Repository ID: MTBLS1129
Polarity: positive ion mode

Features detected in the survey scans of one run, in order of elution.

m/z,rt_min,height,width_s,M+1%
501.380,7.85,4.5e3,3,44
363.180,7.85,6.5e3,3,-
69.993,7.85,4.7e3,23,-
770.595,7.85,4.5e3,5,-
515.358,7.85,3.6e3,65,-
307.264,7.86,1.6e4,3,22
100.955,7.86,7.4e3,104,-
457.349,7.86,6.8e3,3,-
723.497,7.87,4.3e3,18,-
539.348,7.87,7.1e3,3,-
167.986,7.87,5.2e3,69,-
355.067,7.87,5.0e3,2,-
371.100,7.88,5.1e3,3,36
282.277,7.88,3.6e3,24,-
369.296,7.88,3.1e3,3,-
850.553,7.89,7.3e3,10,-
100.510,7.89,6.3e3,31,-
909.531,7.89,3.1e3,11,-
516.392,7.90,5.9e3,2,-
766.549,7.90,7.4e3,2,-
142.987,7.90,6.5e3,37,-
882.493,7.90,4.7e3,38,-
472.362,7.91,9.0e3,20,36
91.007,7.91,3.9e3,62,-
406.264,7.91,7.2e3,55,-
111.020,7.91,5.8e3,26,-
796.598,7.91,5.2e3,6,-
247.167,7.91,4.0e3,16,-
825.481,7.91,3.2e3,34,-
143.958,7.92,1.1e4,31,-
91.504,7.92,1.8e4,31,-
560.410,7.92,4.7e3,3,-
220.023,7.92,4.0e3,12,-
516.388,7.93,6.1e3,11,-
145.953,7.93,5.1e3,27,-
478.327,7.93,4.0e3,10,-
565.363,7.93,1.1e4,3,30
428.335,7.93,1.0e4,23,-
354.284,7.94,6.2e3,47,-
230.141,7.94,3.2e3,4,-
741.533,7.94,6.4e3,36,-
828.539,7.94,3.5e3,4,-
361.234,7.95,1.7e4,58,-
280.095,7.95,4.5e3,9,-
218.148,7.95,3.7e3,3,-
883.496,7.95,3.2e3,7,-
140.996,7.96,1.6e4,73,-
163.097,7.96,3.9e3,13,-
109.073,7.97,4.8e3,3,-
247.163,7.97,4.1e3,6,-
184.984,7.98,1.8e4,32,8
384.307,7.98,3.9e3,10,-
851.556,7.98,3.9e3,4,-
118.121,7.99,1.1e4,5,-
359.238,7.99,6.2e3,10,-
667.561,7.99,6.1e3,4,41
796.587,7.99,5.7e3,4,-
489.361,8.00,8.2e3,79,16
256.264,8.01,9.4e3,2,-
310.312,8.01,8.9e3,1,-
241.884,8.01,8.4e3,2,-
132.054,8.01,4.5e3,2,-
868.545,8.01,7.2e3,35,-
329.271,8.01,3.6e3,6,-
520.381,8.01,3.3e3,3,-
883.509,8.01,3.2e3,12,-
230.141,8.01,3.1e3,3,-
333.279,8.02,1.8e4,2,22
798.540,8.02,1.4e4,35,-
184.072,8.02,1.4e4,52,-
377.243,8.02,1.0e4,2,-
389.197,8.02,7.8e3,3,27
893.558,8.02,7.1e3,31,44
760.868,8.02,6.8e3,26,-
757.543,8.02,6.8e3,12,-
824.553,8.02,6.3e3,37,-
770.592,8.02,5.3e3,11,-
750.538,8.02,4.6e3,43,-
718.574,8.02,4.5e3,20,-
835.662,8.02,4.1e3,38,-
813.685,8.02,3.9e3,27,-
742.534,8.02,3.8e3,27,-
735.587,8.02,3.5e3,41,-
561.413,8.02,3.1e3,21,-
229.139,8.02,9.2e3,21,-
666.478,8.02,5.5e3,32,-
774.612,8.02,5.4e3,52,-
833.649,8.02,5.1e3,37,-
321.312,8.02,3.2e3,7,-
422.301,8.03,9.0e3,5,20
406.534,8.03,4.1e3,3,-
360.323,8.03,3.7e3,6,-
799.543,8.03,4.4e3,32,-
167.990,8.03,4.3e3,5,-
327.195,8.03,3.2e3,8,-
118.121,8.04,1.0e4,2,-
562.566,8.04,9.0e3,3,36
247.167,8.04,4.5e3,4,-
466.533,8.04,5.4e3,3,-
734.568,8.05,1.1e4,51,-
384.307,8.05,3.8e3,4,-
190.108,8.05,3.2e3,4,-
163.095,8.06,3.8e3,5,-
229.142,8.07,9.1e3,3,-
867.542,8.08,1.8e4,36,-
118.064,8.08,9.6e3,6,11
772.614,8.08,8.2e3,50,39
359.241,8.08,6.6e3,7,-
865.524,8.08,3.9e3,14,-
699.531,8.08,3.2e3,12,-
744.579,8.08,1.4e4,33,-
247.163,8.08,3.4e3,1,-
248.059,8.08,3.3e3,3,-
729.584,8.08,3.2e3,30,-
804.551,8.09,1.9e4,20,36
794.595,8.09,1.1e4,18,35
755.538,8.09,5.1e3,25,-
400.304,8.09,4.5e3,66,-
767.548,8.09,3.8e3,23,-
854.565,8.09,3.1e3,25,-
395.219,8.09,1.7e4,3,23
766.565,8.09,1.3e4,25,-
752.536,8.09,1.2e4,38,-
769.584,8.09,9.7e3,26,60
437.192,8.09,4.3e3,22,-
753.529,8.09,3.7e3,7,-
670.425,8.09,3.5e3,4,-
625.392,8.10,1.7e4,50,30
832.581,8.10,1.0e4,32,-
782.851,8.10,8.1e3,8,-
706.590,8.10,6.7e3,40,-
745.594,8.10,6.1e3,44,-
218.151,8.10,3.7e3,4,-
848.542,8.10,3.2e3,22,-
796.596,8.10,6.0e3,3,-
730.529,8.11,5.5e3,31,-
718.573,8.11,4.4e3,18,-
753.541,8.11,4.0e3,35,-
702.551,8.11,1.7e4,20,-
740.532,8.11,4.3e3,26,-
792.580,8.12,3.6e3,6,-
163.099,8.12,3.1e3,2,-
445.335,8.13,4.4e3,41,-
865.530,8.13,3.3e3,3,-
834.599,8.13,6.2e3,31,-
236.073,8.14,6.6e3,5,-
158.153,8.14,3.8e3,55,-
754.538,8.15,1.6e4,27,-
850.553,8.15,1.4e4,21,43
778.537,8.15,1.2e4,22,36
265.253,8.15,9.2e3,3,20
380.208,8.15,8.5e3,3,22
301.075,8.15,7.2e3,46,19
828.550,8.15,7.0e3,20,35
339.182,8.15,6.1e3,3,-
876.573,8.15,5.7e3,23,-
603.533,8.15,5.5e3,9,-
767.570,8.15,3.9e3,2,-
670.418,8.15,3.5e3,9,-
796.586,8.15,6.0e3,4,-
590.599,8.15,4.1e3,3,43
836.617,8.15,3.6e3,3,43
414.271,8.15,3.4e3,32,-
681.576,8.16,9.2e3,4,42
538.343,8.16,8.7e3,45,20
194.153,8.17,1.8e4,135,-
742.534,8.17,3.2e3,8,-
354.284,8.17,8.3e3,23,22
767.549,8.18,3.3e3,6,-
747.606,8.18,8.1e3,15,-
651.564,8.19,6.4e3,4,45
893.559,8.19,5.3e3,11,-
230.141,8.20,3.6e3,8,-
399.251,8.20,3.5e3,10,-
719.626,8.21,4.6e3,4,48
460.270,8.21,3.2e3,25,-
383.203,8.22,1.2e4,27,-
163.100,8.22,3.7e3,6,-
450.290,8.23,8.5e3,58,-
496.381,8.23,3.2e3,3,-
136.021,8.24,5.8e3,170,-
496.375,8.24,3.2e3,3,-
494.565,8.24,1.4e4,3,36
796.595,8.24,3.7e3,5,-
359.240,8.25,7.9e3,33,21
753.528,8.25,3.1e3,3,-
236.073,8.26,6.1e3,5,-
590.601,8.26,3.4e3,5,42
744.582,8.28,8.2e3,2,-
421.233,8.28,3.3e3,27,-
568.565,8.29,3.3e3,3,45
640.589,8.29,1.5e4,3,36
516.387,8.29,5.4e3,17,-
766.545,8.29,4.8e3,20,-
336.325,8.30,1.1e4,3,22
311.313,8.30,5.3e3,9,-
472.362,8.30,8.7e3,24,29
724.527,8.30,7.0e3,5,-
236.070,8.30,6.9e3,2,-
230.141,8.30,3.6e3,4,-
